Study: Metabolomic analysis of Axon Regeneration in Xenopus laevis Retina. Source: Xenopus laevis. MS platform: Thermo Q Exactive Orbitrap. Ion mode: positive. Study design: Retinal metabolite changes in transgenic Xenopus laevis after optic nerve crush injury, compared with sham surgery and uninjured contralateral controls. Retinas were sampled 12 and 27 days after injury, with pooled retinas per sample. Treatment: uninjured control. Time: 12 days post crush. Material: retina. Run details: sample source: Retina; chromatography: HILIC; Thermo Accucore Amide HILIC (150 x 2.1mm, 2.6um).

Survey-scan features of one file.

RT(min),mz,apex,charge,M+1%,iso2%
3.97,492.3069,3.8e5,-,-,-
3.97,525.3731,2.5e5,-,-,-
3.97,584.3329,1.4e5,1,42,-
4.01,87.0557,1.8e5,-,-,-
4.01,127.0864,1.5e5,-,-,-
4.02,80.0499,5.1e5,-,-,-
4.06,101.0711,4.0e5,-,-,-
4.06,197.1141,2.6e5,-,-,-
4.06,155.1175,2.0e5,-,-,-
4.06,143.1176,1.8e5,-,-,-
4.06,233.1741,1.8e5,-,-,-
4.08,250.2005,3.9e5,-,-,-
4.08,462.2237,2.9e5,1,28,-
4.08,568.3150,2.7e5,-,-,-
4.13,572.2868,7.0e5,-,-,-
4.13,572.2969,3.8e5,1,38,-
4.13,270.0905,1.7e5,-,-,-
4.15,153.0898,1.3e6,-,-,-
4.15,84.0578,8.1e5,-,-,-
4.15,542.2867,3.7e5,-,-,-
4.15,155.0868,3.4e5,-,-,-
4.15,422.1925,3.1e5,1,23,-
4.15,502.2549,3.0e5,1,24,-
4.15,382.1614,1.9e5,-,-,-
4.15,412.2082,1.9e5,-,-,-
4.15,144.1379,1.6e5,-,-,-
4.16,88.0760,1.1e6,-,-,-
4.16,182.1032,2.5e5,-,-,-
4.18,182.1284,3.1e5,-,-,-
4.18,83.0533,1.9e5,-,-,-
4.18,159.1124,1.7e5,-,-,-
4.18,317.2789,1.7e5,-,-,-
4.20,246.2057,9.1e5,1,14,-
4.20,86.0968,8.6e5,-,-,-
4.20,295.1280,6.3e5,1,15,-
4.20,141.1019,4.5e5,-,-,-
4.20,170.1283,3.2e5,-,-,-
4.20,146.1172,3.2e5,-,-,-
4.20,160.1328,1.8e5,-,-,-
4.20,153.1383,1.5e5,-,-,-
4.22,627.3946,3.6e5,-,-,-
4.22,554.3914,3.0e5,1,25,-
4.23,100.0871,9.1e5,-,-,-
4.27,119.1259,7.0e5,-,-,-
4.27,115.0866,4.0e5,-,-,-
4.27,580.4068,3.5e5,1,44,-
4.27,552.3755,2.8e5,1,24,-
4.27,210.1092,2.5e5,-,-,-
4.27,521.3335,2.1e5,-,-,-
4.29,626.3911,1.1e6,-,-,-
4.29,322.2400,3.2e5,-,-,-
4.29,296.2091,2.9e5,-,-,-
4.29,123.0916,1.8e5,-,-,-
4.32,222.1693,6.9e5,-,-,-
4.34,254.1590,6.7e5,1,11,-
4.34,83.0563,2.1e5,-,-,-
4.39,427.2445,1.6e5,-,-,-
4.41,129.1021,1.0e6,-,-,-
4.41,246.1693,4.5e5,1,19,-
4.41,117.1135,4.5e5,-,-,-
4.41,153.1019,2.4e5,-,-,-
4.43,74.0606,5.4e5,-,-,-
4.44,83.0564,2.2e5,-,-,-
4.44,114.0913,1.4e5,-,-,-
4.46,225.0714,7.9e5,1,9,-
4.46,165.0505,5.5e5,1,15,15
4.46,206.0770,4.3e5,-,-,-
4.48,83.0691,1.4e5,-,-,-
4.50,96.0640,5.7e5,-,-,-
4.50,206.1020,1.5e5,-,-,-
4.51,90.0917,7.4e5,1,5,-
4.51,134.0809,2.1e5,-,-,-
4.51,160.0964,2.1e5,-,-,-
4.51,238.1278,1.7e5,-,-,-
4.53,278.0664,9.0e5,2,28,-
4.53,236.1294,1.9e5,-,-,-
4.53,384.7709,1.4e5,-,-,-
4.57,211.1367,1.0e6,-,-,-
4.58,208.1174,4.2e5,-,-,-
4.58,178.1069,2.6e5,-,-,-
4.60,212.9854,1.5e5,-,-,-
4.62,111.0917,1.5e6,1,6,-
4.62,125.1072,1.2e6,-,-,-
4.62,196.0034,1.2e6,1,7,-
4.62,241.0488,9.4e5,1,8,-
4.62,244.0921,8.7e5,1,10,-
4.62,97.0763,8.2e5,1,6,-
4.62,134.1173,7.1e5,-,-,-
4.62,256.2990,7.0e5,-,-,-
4.62,168.1127,6.6e5,-,-,-
4.62,284.0980,6.1e5,-,-,-
4.62,131.0813,5.3e5,-,-,-
4.62,521.3336,4.8e5,1,30,31
4.62,304.2989,4.8e5,-,-,-
4.62,139.0863,4.6e5,-,-,-
4.62,485.3570,4.4e5,1,28,-
4.62,157.0968,4.2e5,-,-,-
4.62,352.1813,3.9e5,1,27,-
4.62,182.1899,3.7e5,-,-,-
4.62,240.1798,3.6e5,-,-,-
4.62,114.1277,3.6e5,-,-,-
4.62,196.2055,3.5e5,-,-,-
4.62,115.1230,3.4e5,-,-,-
4.62,196.1439,3.4e5,-,-,-
4.62,181.0279,3.4e5,-,-,-
4.62,268.2110,3.3e5,-,-,-
4.62,237.0297,3.3e5,-,-,-
4.62,139.1226,3.2e5,-,-,-
4.62,308.2422,3.1e5,1,18,-
4.62,208.1439,3.1e5,-,-,-
4.62,85.0764,2.9e5,-,-,-
4.62,146.1172,2.8e5,-,-,-
4.62,302.1952,2.8e5,-,-,-
4.62,222.0543,2.8e5,-,-,-
4.62,169.1331,2.7e5,-,-,-
4.62,300.3251,2.6e5,-,-,-
4.62,296.2422,2.5e5,-,-,-
4.62,127.1228,2.3e5,-,-,-
4.62,273.1664,2.2e5,-,-,-
4.62,318.2912,2.2e5,-,-,-
4.62,168.1257,2.2e5,-,-,-
4.62,193.1331,1.9e5,-,-,-
4.62,358.2059,1.9e5,-,-,-
4.62,256.0243,1.7e5,-,-,-
4.62,441.3309,1.7e5,-,-,-
4.62,260.0434,1.7e5,-,-,-
4.62,402.2322,1.6e5,-,-,-
4.62,136.0947,1.6e5,-,-,-
4.62,353.1443,1.5e5,-,-,-
4.62,248.2213,1.5e5,-,-,-
4.62,224.1751,1.5e5,-,-,-
4.62,130.1224,1.5e5,-,-,-
4.62,620.4349,1.4e5,-,-,-
4.64,323.2240,1.4e6,1,9,-
4.64,207.1123,3.3e5,-,-,-
4.64,120.0807,2.8e5,-,-,-
4.64,200.0225,1.7e5,-,-,-
4.65,83.0562,2.0e5,-,-,-
4.67,90.0917,1.0e6,-,-,-
4.67,82.0656,7.0e5,-,-,-
4.67,212.1486,5.5e5,-,-,-
4.67,122.0963,4.3e5,-,-,-
4.67,197.0003,2.9e5,-,-,-
4.67,132.0805,2.9e5,-,-,-
4.67,143.0812,1.9e5,-,-,-
4.67,108.0809,1.7e5,-,-,-
4.67,124.1120,1.7e5,-,-,-
4.67,77.0714,1.5e5,-,-,-
4.72,105.1041,8.7e5,-,-,-
4.72,124.0967,2.1e5,-,-,-
4.74,83.0561,1.4e5,-,-,-
4.76,160.0964,1.5e5,-,-,-
4.78,284.0981,5.8e5,-,-,-
4.78,199.0006,1.8e5,-,-,-
4.78,217.1041,1.5e5,-,-,-
4.78,257.3024,1.5e5,-,-,-
4.79,496.3383,1.1e6,1,26,-
4.79,111.0917,1.1e6,-,-,-
4.79,79.9902,1.1e6,-,-,-
4.79,494.3226,1.0e6,1,21,-
4.79,116.1070,6.9e5,-,-,-
4.79,332.3301,5.4e5,-,-,-
4.79,135.0914,5.0e5,-,-,-
4.79,256.2991,4.6e5,-,-,-
4.79,134.1173,4.5e5,-,-,-
4.79,243.1827,4.3e5,-,-,-
4.79,544.3381,4.1e5,1,29,-
4.79,278.0663,4.0e5,2,45,-
4.79,304.2990,3.7e5,1,31,-
4.79,207.2062,3.7e5,-,-,-
4.79,196.2055,3.5e5,1,18,-
4.79,120.1019,3.4e5,-,-,-
4.79,806.5670,3.0e5,-,-,-
4.79,298.3096,2.8e5,-,-,-
4.79,352.1814,2.8e5,-,-,-
4.79,148.1135,2.7e5,-,-,-
4.79,296.2423,2.5e5,-,-,-
4.79,273.1664,2.4e5,-,-,-
4.79,324.1503,2.3e5,-,-,-
4.79,164.1277,2.1e5,-,-,-
4.79,834.5980,2.0e5,-,-,-
4.79,146.1172,1.8e5,-,-,-
4.79,207.1122,1.8e5,-,-,-
4.79,336.2734,1.6e5,-,-,-
4.79,130.0973,1.6e5,-,-,-
4.79,232.1538,1.5e5,-,-,-
4.79,253.2114,1.5e5,-,-,-
4.79,360.3612,1.5e5,-,-,-
4.83,82.0485,4.3e5,-,-,-
4.84,168.1226,1.9e5,-,-,-
4.84,206.1019,1.5e5,-,-,-
4.86,84.0578,5.1e5,-,-,-
4.88,134.0809,1.4e5,-,-,-
4.91,105.1042,1.2e6,-,-,-
4.91,86.0969,5.8e5,-,-,-
4.91,332.3303,3.4e5,1,29,-
4.91,352.1815,2.1e5,1,18,-
4.91,273.1665,2.1e5,-,-,-
4.91,298.3098,1.9e5,-,-,-
4.91,88.1125,1.9e5,-,-,-
4.91,146.1173,1.6e5,-,-,-
4.95,144.9818,1.5e6,1,4,46
4.95,522.3542,1.1e6,1,25,-
4.95,496.3385,6.7e5,1,27,-
4.95,278.0665,4.5e5,2,40,-
4.95,134.1174,3.7e5,-,-,-
4.95,256.2992,3.2e5,-,-,-
4.95,542.3227,2.4e5,-,-,-
4.95,301.2842,2.4e5,-,-,-
4.95,304.2991,2.4e5,-,-,-
4.95,196.1440,2.3e5,-,-,-
4.95,203.9951,2.3e5,-,-,-
4.95,337.1455,2.3e5,-,-,-
4.95,168.1128,2.2e5,-,-,-
4.95,135.0915,2.0e5,-,-,-
4.95,243.1829,2.0e5,-,-,-
4.95,152.0564,1.9e5,-,-,-
4.95,69.0453,1.9e5,-,-,-
4.95,176.1642,1.7e5,-,-,-
4.95,217.1042,1.7e5,-,-,-
4.95,732.5520,1.6e5,-,-,-
4.95,324.1503,1.6e5,-,-,-
4.95,232.1539,1.6e5,-,-,-
4.95,227.0334,1.5e5,-,-,-
4.97,137.1185,1.2e6,1,10,10
4.97,323.2242,1.0e6,1,9,-
4.97,91.1136,5.6e5,-,-,-
4.97,265.1111,3.2e5,1,15,-
4.97,173.1281,3.0e5,-,-,-
4.97,544.3383,1.9e5,-,-,-
4.97,806.5676,1.8e5,-,-,-
4.98,81.9883,1.6e5,-,-,-
5.05,203.2226,6.2e5,1,10,-
5.05,232.1150,5.4e5,1,8,-
5.05,118.1227,4.8e5,-,-,-
5.07,265.1111,2.2e5,-,-,-
5.16,100.1125,8.9e5,1,15,-
5.18,323.2247,1.3e6,1,7,-
5.18,122.9247,8.8e5,-,-,-
5.18,279.0930,8.0e5,1,20,-
5.18,137.1187,7.9e5,1,13,7
5.18,106.9509,6.9e5,-,-,-
5.18,526.2923,5.1e5,1,27,-
5.18,496.3393,5.0e5,1,31,-
5.18,150.0583,4.4e5,-,-,-
5.18,190.9118,4.3e5,-,-,-
5.18,166.0862,4.1e5,-,-,-
5.18,120.1021,3.9e5,-,-,-
5.18,112.8960,3.4e5,-,-,-
5.18,198.0598,3.2e5,-,-,-
5.18,79.9898,3.1e5,-,-,-
5.18,251.1850,2.8e5,-,-,-
5.18,250.2010,2.4e5,-,-,-
5.18,196.0038,2.1e5,-,-,-
5.18,204.9275,2.0e5,-,-,-
5.18,542.3236,1.8e5,1,49,-
5.18,248.8704,1.6e5,-,-,-
5.18,345.2067,1.5e5,-,-,-
5.19,97.0401,1.2e6,1,4,-
5.19,105.1044,1.2e6,-,-,-
5.19,111.0920,1.1e6,-,-,-
5.19,158.9640,1.1e6,-,-,-
5.19,273.1670,1.1e6,1,13,-
5.19,182.0859,1.0e6,-,-,-
5.19,88.0763,1.0e6,-,-,-
5.19,102.0918,9.3e5,-,-,-
5.19,265.1116,8.5e5,1,8,-
5.19,522.3550,8.4e5,1,30,-
5.19,202.1800,8.3e5,1,10,-
5.19,86.0970,8.3e5,-,-,-
5.19,174.9380,8.2e5,-,-,-
5.19,242.9252,7.9e5,-,-,-
5.19,82.0531,7.8e5,1,6,-
5.19,256.2996,7.7e5,1,17,-
5.19,104.9926,7.6e5,-,-,-
5.19,91.1137,7.4e5,-,-,-
5.19,96.9223,7.3e5,-,-,-
5.19,90.0919,7.3e5,-,-,-
5.19,130.1591,7.1e5,-,-,-
5.19,116.1072,6.9e5,-,-,-
5.19,278.0669,6.9e5,2,43,-
5.19,196.2059,6.7e5,1,14,-
5.19,332.3308,6.7e5,1,18,-
5.19,114.1280,6.6e5,-,-,-
5.19,233.0784,6.4e5,-,-,-
5.19,125.1075,6.4e5,-,-,-
5.19,172.9797,6.1e5,-,-,-
5.19,97.0765,5.9e5,-,-,-
5.19,80.9485,5.7e5,-,-,-
5.19,215.1253,5.6e5,-,-,-
5.19,217.1045,5.6e5,-,-,-
5.19,81.9884,5.0e5,-,-,-
5.19,222.1698,4.9e5,-,-,-
5.19,182.1903,4.8e5,-,-,-
5.19,304.2995,4.7e5,1,23,-
5.19,494.3237,4.4e5,1,30,-
5.19,258.8992,4.3e5,-,-,-
5.19,188.9535,4.2e5,-,-,-
5.19,298.3101,4.1e5,1,16,-
5.19,255.1564,4.1e5,-,-,-
5.19,590.3211,4.1e5,1,39,-
5.19,289.1409,4.0e5,-,-,-
5.19,135.0029,3.8e5,-,-,-
5.19,196.1444,3.6e5,-,-,-
5.19,120.9664,3.5e5,-,-,-
5.19,146.1175,3.3e5,-,-,-
5.19,88.1127,3.3e5,-,-,-
5.19,135.0917,3.2e5,-,-,-
5.19,313.1981,3.2e5,-,-,-
5.19,207.2066,3.1e5,-,-,-
5.19,134.1176,3.0e5,-,-,-
5.19,256.9408,3.0e5,-,-,-
5.19,544.3379,3.0e5,1,15,-
5.19,182.0812,2.8e5,-,-,-
5.19,158.1539,2.8e5,-,-,-
5.19,121.9745,2.7e5,-,-,-
5.19,606.2951,2.7e5,-,-,-
5.19,98.9193,2.6e5,-,-,-
5.19,240.1803,2.5e5,-,-,-
5.19,318.2919,2.4e5,-,-,-
5.19,141.1022,2.4e5,-,-,-
5.19,232.8964,2.4e5,-,-,-
5.19,271.1303,2.3e5,-,-,-
5.19,337.1460,2.2e5,-,-,-
5.19,144.1018,2.2e5,-,-,-
5.19,164.1281,2.2e5,-,-,-
5.19,195.1226,2.2e5,-,-,-
5.19,176.1644,2.1e5,-,-,-
5.19,301.2846,2.0e5,-,-,-
5.19,277.1046,2.0e5,-,-,-
5.19,300.3257,2.0e5,-,-,-
5.19,263.0886,2.0e5,-,-,-
5.19,127.1231,1.9e5,-,-,-
5.19,203.9954,1.9e5,-,-,-
5.19,75.0941,1.9e5,-,-,-
5.19,548.2743,1.9e5,1,30,-
5.19,173.0783,1.9e5,-,-,-
5.19,352.1820,1.8e5,-,-,-
5.19,85.0766,1.7e5,-,-,-
5.19,114.8930,1.7e5,-,-,-
5.19,806.5689,1.6e5,1,55,-
5.19,243.1832,1.6e5,-,-,-
5.19,360.3620,1.6e5,-,-,-
5.19,570.2821,1.6e5,-,-,-
5.19,150.9767,1.6e5,-,-,-
5.19,84.0813,1.6e5,-,-,-
5.19,205.0794,1.5e5,-,-,-
5.19,216.9226,1.5e5,-,-,-
5.19,597.3395,1.5e5,-,-,-
5.19,243.0991,1.5e5,-,-,-
5.19,365.1568,1.5e5,-,-,-
5.19,144.1383,1.4e5,-,-,-
5.19,321.1306,1.4e5,-,-,-
5.25,95.0607,1.3e6,-,-,-
5.26,179.1482,8.1e5,-,-,-
5.26,273.1666,7.3e5,-,-,-
5.26,121.0162,7.2e5,1,4,7
5.26,158.9638,6.9e5,-,-,-
5.26,172.9795,6.8e5,-,-,-
5.26,81.9883,5.6e5,-,-,-
5.26,240.9666,5.3e5,-,-,-
5.26,87.0920,5.3e5,-,-,-
5.26,217.1042,5.0e5,-,-,-
5.26,255.1561,4.9e5,1,7,-
5.26,146.0186,4.9e5,-,-,-
5.26,84.0642,4.8e5,-,-,-
5.26,199.9902,4.1e5,-,-,-
5.26,223.1120,3.4e5,-,-,-
5.26,118.0863,3.2e5,-,-,-
5.26,313.1977,2.9e5,-,-,-
5.26,135.0027,2.8e5,-,-,-
5.26,143.0483,2.7e5,-,-,-
5.26,176.0291,2.3e5,-,-,-
5.26,214.0058,2.1e5,-,-,-
5.26,150.9765,1.9e5,-,-,-
5.26,147.9769,1.9e5,-,-,-
5.26,173.0294,1.7e5,-,-,-
5.26,185.9594,1.5e5,-,-,-
5.26,126.0219,1.5e5,-,-,-
5.26,310.9123,1.5e5,-,-,-
5.37,203.2227,1.4e6,1,10,-
5.37,104.1091,3.1e5,-,-,-
5.37,86.0969,2.8e5,-,-,-
5.37,256.2992,1.7e5,-,-,-
5.37,211.0119,1.6e5,-,-,-
5.37,313.1977,1.5e5,-,-,-
5.39,158.9638,3.7e5,-,-,-
5.39,182.0856,2.0e5,-,-,-
5.39,118.0863,1.5e5,-,-,-
5.39,169.9855,1.4e5,-,-,-
5.46,203.2227,1.4e6,1,9,-
5.46,138.1218,1.3e6,-,-,-
5.46,284.3304,1.2e6,1,22,3
5.46,132.0030,1.2e6,-,-,-
5.46,226.9509,1.1e6,-,-,-
5.46,102.1280,9.2e5,1,6,3
5.46,158.9638,7.9e5,1,2,-
5.46,113.1074,6.7e5,-,-,-
5.46,90.9770,6.5e5,-,-,-
5.46,166.1071,6.0e5,-,-,-
